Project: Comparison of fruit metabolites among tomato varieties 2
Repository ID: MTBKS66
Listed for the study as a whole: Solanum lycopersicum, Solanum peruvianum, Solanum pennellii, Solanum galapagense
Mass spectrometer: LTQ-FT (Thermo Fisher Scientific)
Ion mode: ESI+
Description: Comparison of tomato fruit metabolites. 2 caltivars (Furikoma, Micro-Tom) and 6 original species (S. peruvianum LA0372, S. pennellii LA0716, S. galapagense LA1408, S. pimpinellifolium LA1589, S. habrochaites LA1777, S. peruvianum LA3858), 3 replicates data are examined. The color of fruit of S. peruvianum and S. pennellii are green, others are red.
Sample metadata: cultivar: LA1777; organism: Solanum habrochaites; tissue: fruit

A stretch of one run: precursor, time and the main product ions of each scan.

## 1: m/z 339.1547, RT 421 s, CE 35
++++ > 60 % at m/z 160.0991, 177.0882.
+++ 25–60 % at m/z 322.1011.
+ ≤ 5 % at m/z 202.1999, 292.1920, 304.1293.

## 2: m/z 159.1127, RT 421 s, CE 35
++++ > 60 % at m/z 70.0849, 141.0722.
+++ 25–60 % at m/z 81.0858.
++ 5–25 % at m/z 99.0939, 111.1113, 115.0886, 123.1446, 142.1366.
+ ≤ 5 % at m/z 74.0775, 102.1136, 103.0376, 116.1214, 127.9731, 129.0529.

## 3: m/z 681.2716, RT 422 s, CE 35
++++ > 60 % at m/z 339.2507.
++ 5–25 % at m/z 321.3148, 322.2404, 478.8738, 519.2204, 584.3173, 594.0375, 608.1031, 625.1932, 653.6695, 663.0205.
+ ≤ 5 % at m/z 265.2606, 337.2083, 459.0073, 478.1340, 621.3661, 649.5306, 651.5322.

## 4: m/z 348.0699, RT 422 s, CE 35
++++ > 60 % at m/z 136.0882.
++ 5–25 % at m/z 119.1041.

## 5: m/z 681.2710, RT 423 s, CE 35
++++ > 60 % at m/z 339.1665.
+++ 25–60 % at m/z 369.1226.
++ 5–25 % at m/z 322.1059, 355.0851, 393.2305, 397.1871, 455.0441, 532.1447, 624.2709, 626.0384, 645.3196, 663.4333.
+ ≤ 5 % at m/z 310.1291, 420.7627, 529.0632.

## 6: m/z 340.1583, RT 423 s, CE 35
++++ > 60 % at m/z 160.0969, 161.0969, 178.0515, 323.1776.
+++ 25–60 % at m/z 177.0913.
++ 5–25 % at m/z 322.0996.
+ ≤ 5 % at m/z 202.1584, 203.2209, 287.1149, 293.0901, 304.1128, 305.1943, 311.2258.

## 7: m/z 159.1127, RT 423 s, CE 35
++++ > 60 % at m/z 141.0874.
+++ 25–60 % at m/z 71.0567, 131.0303.
++ 5–25 % at m/z 81.0983, 99.0442, 115.1188, 117.0633, 122.8412, 127.0324, 136.0549, 150.1675.
+ ≤ 5 % at m/z 82.9561, 114.0514, 117.9895, 130.0015.

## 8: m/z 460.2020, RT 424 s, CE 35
++++ > 60 % at m/z 297.8655.
+++ 25–60 % at m/z 280.0725, 325.0977.
++ 5–25 % at m/z 145.0429, 163.0762, 258.9103, 289.0661, 324.3573, 342.7996, 442.1686.
+ ≤ 5 % at m/z 191.1205, 362.2526, 416.2593, 441.3859, 451.1255.

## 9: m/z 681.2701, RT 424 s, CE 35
++++ > 60 % at m/z 339.0259.
++ 5–25 % at m/z 322.3038, 382.2004, 457.4285, 561.2269, 567.0806, 583.5902, 653.6171, 663.2353, 666.7935.
+ ≤ 5 % at m/z 290.8178, 424.5117, 472.0619, 619.1341, 638.1022, 662.0092.

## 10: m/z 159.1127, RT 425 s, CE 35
++++ > 60 % at m/z 141.0654.
+++ 25–60 % at m/z 150.1468.
++ 5–25 % at m/z 81.0737, 85.0515, 99.0659, 111.0143, 113.1043, 114.0269, 114.9748, 123.0698, 127.1001, 131.0948, 136.1104.
+ ≤ 5 % at m/z 95.0566, 97.0650, 100.0709, 102.0739, 103.1376.

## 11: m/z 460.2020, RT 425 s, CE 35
++++ > 60 % at m/z 297.9000.
+++ 25–60 % at m/z 280.1154, 324.6889.
++ 5–25 % at m/z 145.0342, 289.0314, 306.7330, 415.2971, 416.2425, 441.9713.
+ ≤ 5 % at m/z 185.0894, 247.1469, 258.7810, 271.2835, 276.9712, 341.1590, 355.2600, 385.2735, 438.3964.

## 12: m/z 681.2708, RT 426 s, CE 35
++++ > 60 % at m/z 339.1573.
++ 5–25 % at m/z 304.2051, 436.2265, 456.5021, 492.4270, 520.8184, 543.1929, 566.1169, 582.8946, 607.7394, 634.5038, 653.4807, 663.1310.
+ ≤ 5 % at m/z 210.9161, 322.1170, 371.9964, 553.2436, 645.7617.

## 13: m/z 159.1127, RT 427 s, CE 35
++++ > 60 % at m/z 140.9980.
+++ 25–60 % at m/z 70.1036, 150.1624.
++ 5–25 % at m/z 103.1185, 113.0476, 115.0867, 127.0121, 131.0985, 136.1518, 142.0321.
+ ≤ 5 % at m/z 75.0682, 77.0671, 83.1190, 95.0550, 100.0526, 101.9751, 129.1492, 138.0778.

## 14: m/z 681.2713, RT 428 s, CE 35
++++ > 60 % at m/z 339.2525.
++ 5–25 % at m/z 448.2858, 479.7709, 492.0937, 503.3198, 541.3907, 563.4158, 580.4317, 609.2741, 625.2557, 646.3517, 649.2455.
+ ≤ 5 % at m/z 475.2527, 493.0679, 562.1998, 568.8045.

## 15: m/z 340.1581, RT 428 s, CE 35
++++ > 60 % at m/z 160.1552, 161.1409, 178.1161, 323.1740.
+++ 25–60 % at m/z 177.0263.
++ 5–25 % at m/z 322.1662.
+ ≤ 5 % at m/z 202.1948, 203.1987, 220.1606, 287.2365, 293.2100, 304.3085, 305.2229.

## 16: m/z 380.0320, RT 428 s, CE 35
++++ > 60 % at m/z 311.9333.

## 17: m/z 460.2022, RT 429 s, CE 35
++++ > 60 % at m/z 279.9290, 298.0297.
+++ 25–60 % at m/z 324.9056.
++ 5–25 % at m/z 145.1129, 162.8257, 288.9583, 306.7739, 416.2183, 441.8875.
+ ≤ 5 % at m/z 244.1545, 276.8585, 310.1533, 326.3743, 361.9123, 399.4591, 415.0909, 445.9858, 451.4082.

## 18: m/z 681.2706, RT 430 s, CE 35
++++ > 60 % at m/z 339.1136.
+++ 25–60 % at m/z 324.6995, 469.4467, 611.4576.
++ 5–25 % at m/z 229.0762, 362.1522, 396.4607, 425.7872, 487.0301, 491.8683, 549.3090, 624.3640, 625.1864, 653.2387, 663.3105.
+ ≤ 5 % at m/z 321.8983, 545.3928.

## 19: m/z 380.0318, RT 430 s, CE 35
++++ > 60 % at m/z 311.9498.

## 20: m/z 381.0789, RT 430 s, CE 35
++++ > 60 % at m/z 312.9623.
+++ 25–60 % at m/z 311.9742.
++ 5–25 % at m/z 201.1492, 364.2667.
+ ≤ 5 % at m/z 218.9171.

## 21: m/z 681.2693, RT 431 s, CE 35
++++ > 60 % at m/z 339.0674.
+++ 25–60 % at m/z 282.2303, 566.5179, 624.3987, 667.2512.
++ 5–25 % at m/z 229.2282, 380.1066, 476.2021, 509.4295, 606.4166, 609.3502, 623.0630, 635.1016.

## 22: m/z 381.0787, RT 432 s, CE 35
++++ > 60 % at m/z 313.0350.
+++ 25–60 % at m/z 311.9708.
++ 5–25 % at m/z 201.1161, 219.0174, 364.1834.

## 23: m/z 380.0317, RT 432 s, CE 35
++++ > 60 % at m/z 311.9525.

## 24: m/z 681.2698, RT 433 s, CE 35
++++ > 60 % at m/z 611.4478, 664.4108.
+++ 25–60 % at m/z 339.1119, 465.5389, 519.0869, 547.0059, 589.5628, 608.0468, 625.4413, 663.6072, 666.9539, 667.7854, 672.4018.
++ 5–25 % at m/z 550.2253, 624.4429, 635.5868, 638.6513, 653.4855.

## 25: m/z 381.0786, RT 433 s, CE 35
++++ > 60 % at m/z 313.0032.
+++ 25–60 % at m/z 312.0106.
++ 5–25 % at m/z 201.1244, 219.0179, 364.2281.
+ ≤ 5 % at m/z 362.9404.

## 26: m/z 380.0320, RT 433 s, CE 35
++++ > 60 % at m/z 311.9329.

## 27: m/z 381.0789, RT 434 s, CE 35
++++ > 60 % at m/z 313.0953.
+++ 25–60 % at m/z 311.9744.
++ 5–25 % at m/z 200.9966, 218.9880, 364.2031.
+ ≤ 5 % at m/z 363.2174.

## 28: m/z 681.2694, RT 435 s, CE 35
++++ > 60 % at m/z 339.0437.
+++ 25–60 % at m/z 607.1068.
++ 5–25 % at m/z 207.2622, 245.0413, 322.2475, 424.4736, 547.2103, 621.2943, 635.4521, 649.8306, 663.2467, 664.0810, 666.7361.

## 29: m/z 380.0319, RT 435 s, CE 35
++++ > 60 % at m/z 311.9476.

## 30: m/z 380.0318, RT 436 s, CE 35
++++ > 60 % at m/z 311.9665.

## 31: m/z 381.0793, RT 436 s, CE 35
++++ > 60 % at m/z 313.0569.
+++ 25–60 % at m/z 312.0370.
++ 5–25 % at m/z 219.1318, 364.2104.
+ ≤ 5 % at m/z 200.9893, 362.9982.

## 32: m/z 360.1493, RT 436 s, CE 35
++++ > 60 % at m/z 324.9027, 342.8782.
+++ 25–60 % at m/z 324.2700, 342.2555.
++ 5–25 % at m/z 270.9080, 276.7014, 288.9036.
+ ≤ 5 % at m/z 127.1530, 162.9898, 179.9422, 198.1879, 227.0322, 246.2451, 258.9094, 307.2633, 315.7574, 345.1316, 351.2941.

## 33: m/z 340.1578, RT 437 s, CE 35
++++ > 60 % at m/z 160.1309, 161.1425, 178.0938, 323.1553.
+++ 25–60 % at m/z 177.0764.
++ 5–25 % at m/z 175.0675, 322.1079.
+ ≤ 5 % at m/z 202.2245, 203.1778, 220.2255, 287.1400, 293.2766, 304.0723, 305.0799, 307.9906.

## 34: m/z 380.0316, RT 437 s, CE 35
++++ > 60 % at m/z 311.9200.

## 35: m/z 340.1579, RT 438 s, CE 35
++++ > 60 % at m/z 160.1599, 161.1384, 178.0755, 323.1544.
+++ 25–60 % at m/z 177.0324.
++ 5–25 % at m/z 175.0215, 322.2085.
+ ≤ 5 % at m/z 189.1045, 202.0870, 203.1417, 293.1302, 304.1747, 305.0448, 307.9916.

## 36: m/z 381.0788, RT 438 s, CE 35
++++ > 60 % at m/z 312.9685.
+++ 25–60 % at m/z 312.0367.
++ 5–25 % at m/z 201.0390, 219.0546, 364.2711.
+ ≤ 5 % at m/z 363.0284.

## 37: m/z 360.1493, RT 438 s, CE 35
++++ > 60 % at m/z 324.9946, 342.7361.
++ 5–25 % at m/z 162.9618, 180.1418, 197.9797, 289.0346, 306.7740, 324.2907, 341.9635.
+ ≤ 5 % at m/z 127.1626, 144.9668, 258.7116, 270.0864, 277.0280, 279.2762, 305.8453, 344.7715, 350.8936.

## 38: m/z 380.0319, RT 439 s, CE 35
++++ > 60 % at m/z 311.9176.

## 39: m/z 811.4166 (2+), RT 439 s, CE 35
++++ > 60 % at m/z 736.9371.
+++ 25–60 % at m/z 680.4011.
++ 5–25 % at m/z 666.5284, 722.9927, 737.9761, 788.5146, 793.7465, 1066.4783, 1165.4705, 1166.4706, 1222.5332.
+ ≤ 5 % at m/z 681.4320, 728.0661, 794.5081, 802.0846, 1065.4041, 1164.3842, 1221.5557.

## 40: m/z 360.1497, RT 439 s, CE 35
++++ > 60 % at m/z 325.0082, 342.9768.
+++ 25–60 % at m/z 342.3242.
++ 5–25 % at m/z 145.0781, 163.0267, 180.1691, 198.1311, 262.1343, 288.8570, 306.9131, 323.6829, 324.3616.
+ ≤ 5 % at m/z 127.1103, 244.2356, 264.1324, 298.3288, 306.3064, 316.0281.

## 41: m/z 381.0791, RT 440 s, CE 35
++++ > 60 % at m/z 313.0629.
+++ 25–60 % at m/z 311.9841.
++ 5–25 % at m/z 201.0960, 219.0376, 364.1965.
+ ≤ 5 % at m/z 362.9160.

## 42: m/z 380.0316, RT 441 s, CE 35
++++ > 60 % at m/z 311.9469.

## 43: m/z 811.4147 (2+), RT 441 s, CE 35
++++ > 60 % at m/z 736.7864.
+++ 25–60 % at m/z 680.2149, 737.5695.
++ 5–25 % at m/z 666.4829, 680.9565, 722.8471, 723.5369, 728.0291, 788.4966, 793.3558, 794.0207, 1066.4861, 1164.4700, 1165.5222, 1222.5764.
+ ≤ 5 % at m/z 802.0738, 995.4011, 1166.6711.

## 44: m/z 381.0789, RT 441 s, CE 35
++++ > 60 % at m/z 313.0545.
+++ 25–60 % at m/z 312.0469.
++ 5–25 % at m/z 201.0680, 363.0382, 364.2038.
+ ≤ 5 % at m/z 219.1656, 337.1506.

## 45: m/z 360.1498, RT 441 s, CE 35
++++ > 60 % at m/z 324.7588.
+++ 25–60 % at m/z 342.8452.
++ 5–25 % at m/z 127.0570, 198.0790, 258.8530, 288.7903, 306.8444, 342.1397.
+ ≤ 5 % at m/z 145.0592, 162.8578, 180.2132, 228.1628.

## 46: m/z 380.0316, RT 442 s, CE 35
++++ > 60 % at m/z 311.9114.
+ ≤ 5 % at m/z 335.9810.

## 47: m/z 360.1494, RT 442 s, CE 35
++++ > 60 % at m/z 324.7229.
+++ 25–60 % at m/z 342.9795.
++ 5–25 % at m/z 288.8654, 307.0462, 342.1404.
+ ≤ 5 % at m/z 127.1547, 144.9373, 163.0917, 180.0057, 198.0723, 258.7914, 273.2668, 276.7780, 293.1572, 306.3463.

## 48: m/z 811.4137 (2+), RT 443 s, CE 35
++++ > 60 % at m/z 737.0168.
+++ 25–60 % at m/z 680.2528.
++ 5–25 % at m/z 666.2545, 680.9664, 722.7961, 736.3421, 788.3555, 789.0576, 793.6282, 995.4521, 1066.4869, 1164.5679, 1165.5341, 1166.5210, 1222.5293.
+ ≤ 5 % at m/z 723.5412, 794.5600, 802.1482.

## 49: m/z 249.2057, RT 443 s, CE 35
++++ > 60 % at m/z 173.0824.
+++ 25–60 % at m/z 115.0375.
++ 5–25 % at m/z 101.0732, 117.0414, 174.9860, 231.0700, 232.1124.
+ ≤ 5 % at m/z 178.1345, 190.9831, 203.1865.

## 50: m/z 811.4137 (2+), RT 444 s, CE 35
++++ > 60 % at m/z 736.7593.
+++ 25–60 % at m/z 680.2599, 737.4566, 788.5168.
++ 5–25 % at m/z 666.2511, 680.9909, 722.8608, 728.5486, 793.7197, 1066.3918, 1164.4514, 1165.5347, 1166.5103, 1222.5708.
+ ≤ 5 % at m/z 666.9431, 723.5385, 995.5021, 1065.4141.

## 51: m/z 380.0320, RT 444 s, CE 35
++++ > 60 % at m/z 311.9412.
+ ≤ 5 % at m/z 336.0327.

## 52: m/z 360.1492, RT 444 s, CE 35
++++ > 60 % at m/z 324.7341, 342.8325.
+++ 25–60 % at m/z 342.1315.
++ 5–25 % at m/z 127.1298, 162.9993, 180.1039, 198.1609, 276.7079, 289.0943, 306.9040.
+ ≤ 5 % at m/z 144.9088, 305.7970, 325.3464.

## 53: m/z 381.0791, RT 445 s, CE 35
++++ > 60 % at m/z 313.0663.
+++ 25–60 % at m/z 312.0361.
++ 5–25 % at m/z 362.9246, 364.1906.
+ ≤ 5 % at m/z 201.0970, 218.9624, 318.8443.

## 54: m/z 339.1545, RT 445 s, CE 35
++++ > 60 % at m/z 160.0934, 177.0733.
+++ 25–60 % at m/z 322.0777.
+ ≤ 5 % at m/z 202.2115.

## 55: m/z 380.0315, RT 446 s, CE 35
++++ > 60 % at m/z 311.9532.
+ ≤ 5 % at m/z 336.0168.

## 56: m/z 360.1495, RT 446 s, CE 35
++++ > 60 % at m/z 324.9788, 342.8818.
++ 5–25 % at m/z 127.0347, 163.0526, 276.7923, 288.9794, 307.0331, 324.3429, 341.9870.
+ ≤ 5 % at m/z 145.0268, 179.9897, 197.9439, 259.0268, 315.1469, 323.3450, 345.1393, 351.3312.

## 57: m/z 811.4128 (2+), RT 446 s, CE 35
++++ > 60 % at m/z 737.0128.
+++ 25–60 % at m/z 680.2680.
++ 5–25 % at m/z 666.2159, 680.9709, 722.7781, 788.4346, 793.6149, 1066.4729, 1164.5161, 1165.5112, 1222.4768.
+ ≤ 5 % at m/z 667.0571, 723.4268, 728.1160, 802.1505, 995.3770, 1065.4813, 1166.4348.

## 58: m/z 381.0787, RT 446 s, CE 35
++++ > 60 % at m/z 313.0803.
+++ 25–60 % at m/z 312.0583.
++ 5–25 % at m/z 201.0208, 363.0496, 364.1268.
+ ≤ 5 % at m/z 219.0795, 275.1733, 337.1569.

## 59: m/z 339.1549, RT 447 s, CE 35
++++ > 60 % at m/z 160.1131, 177.1075.
+++ 25–60 % at m/z 322.1232.
+ ≤ 5 % at m/z 202.2420, 321.2405.

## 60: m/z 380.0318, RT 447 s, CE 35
++++ > 60 % at m/z 311.9710.
+ ≤ 5 % at m/z 335.9874.

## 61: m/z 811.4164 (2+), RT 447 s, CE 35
++++ > 60 % at m/z 736.7276.
+++ 25–60 % at m/z 680.2078, 737.4821.
++ 5–25 % at m/z 666.2259, 680.9592, 722.7694, 723.4535, 728.1187, 788.4763, 793.6019, 1066.4058, 1164.6498, 1165.5449, 1222.5990.
+ ≤ 5 % at m/z 994.3912, 1065.3895, 1166.5044, 1221.6418.

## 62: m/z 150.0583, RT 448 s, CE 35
++++ > 60 % at m/z 133.0587.
+++ 25–60 % at m/z 104.1138.

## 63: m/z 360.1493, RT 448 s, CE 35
++++ > 60 % at m/z 324.8223, 342.8570.
++ 5–25 % at m/z 179.9912, 288.9446, 324.0475, 342.1442.
+ ≤ 5 % at m/z 127.1179, 144.9805, 162.9882, 198.1881.

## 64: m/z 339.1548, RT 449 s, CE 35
++++ > 60 % at m/z 160.0762, 177.0612.
+++ 25–60 % at m/z 322.1766.
+ ≤ 5 % at m/z 202.1696, 321.1631.

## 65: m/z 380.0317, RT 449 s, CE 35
++++ > 60 % at m/z 311.9201.
+ ≤ 5 % at m/z 335.9389.

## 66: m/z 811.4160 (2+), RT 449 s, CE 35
++++ > 60 % at m/z 736.9388.
+++ 25–60 % at m/z 680.3738.
++ 5–25 % at m/z 666.2571, 722.8042, 728.1497, 737.8906, 788.2753, 789.0657, 793.6194, 1066.5256, 1164.6710, 1165.5972, 1222.4397.
+ ≤ 5 % at m/z 667.0822, 681.5812, 723.5372, 995.5171, 1166.5857.

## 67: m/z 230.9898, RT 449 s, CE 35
++++ > 60 % at m/z 132.0228, 202.9812, 213.2116.
+++ 25–60 % at m/z 157.0861, 184.9225.
++ 5–25 % at m/z 109.0740, 115.0154, 123.1451, 140.1637, 168.8403, 170.8769, 173.1948, 196.1343, 201.1000, 211.2347, 214.0023, 216.1137.
+ ≤ 5 % at m/z 161.2000.

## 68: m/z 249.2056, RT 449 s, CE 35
++++ > 60 % at m/z 173.0227.
+++ 25–60 % at m/z 115.0901.
++ 5–25 % at m/z 101.1140, 117.1107, 175.1267, 231.0011.
+ ≤ 5 % at m/z 203.0336.

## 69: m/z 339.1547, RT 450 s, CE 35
++++ > 60 % at m/z 160.1067, 177.1499, 322.1192.
+ ≤ 5 % at m/z 202.1960, 292.1552, 303.0251.

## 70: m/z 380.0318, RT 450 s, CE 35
++++ > 60 % at m/z 311.9517.

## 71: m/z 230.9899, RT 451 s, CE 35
++++ > 60 % at m/z 175.1686, 185.0586, 213.1571, 214.0032.
+++ 25–60 % at m/z 167.1414, 171.1382, 187.1574, 203.0206, 212.2696.
++ 5–25 % at m/z 84.0645, 139.0662, 157.0764, 158.9100, 164.1165, 169.0702, 188.1648, 196.0914, 199.1983.

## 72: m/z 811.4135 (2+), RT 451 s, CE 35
++++ > 60 % at m/z 736.9495.
+++ 25–60 % at m/z 680.3049.
++ 5–25 % at m/z 666.2868, 681.0022, 722.9954, 788.4326, 793.6747, 1066.5743, 1164.6272, 1165.5858, 1166.5883, 1222.5219.
+ ≤ 5 % at m/z 728.5137, 737.9636, 802.2274, 995.4223, 1065.5229, 1221.6187.

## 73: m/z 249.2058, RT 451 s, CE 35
++++ > 60 % at m/z 173.1321.
+++ 25–60 % at m/z 115.0365.
++ 5–25 % at m/z 117.0009, 175.0770, 231.1452.
+ ≤ 5 % at m/z 101.1094, 190.9753.

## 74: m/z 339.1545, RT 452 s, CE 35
++++ > 60 % at m/z 160.1021, 177.0679.
+++ 25–60 % at m/z 322.0502.
+ ≤ 5 % at m/z 202.1976, 303.1784.
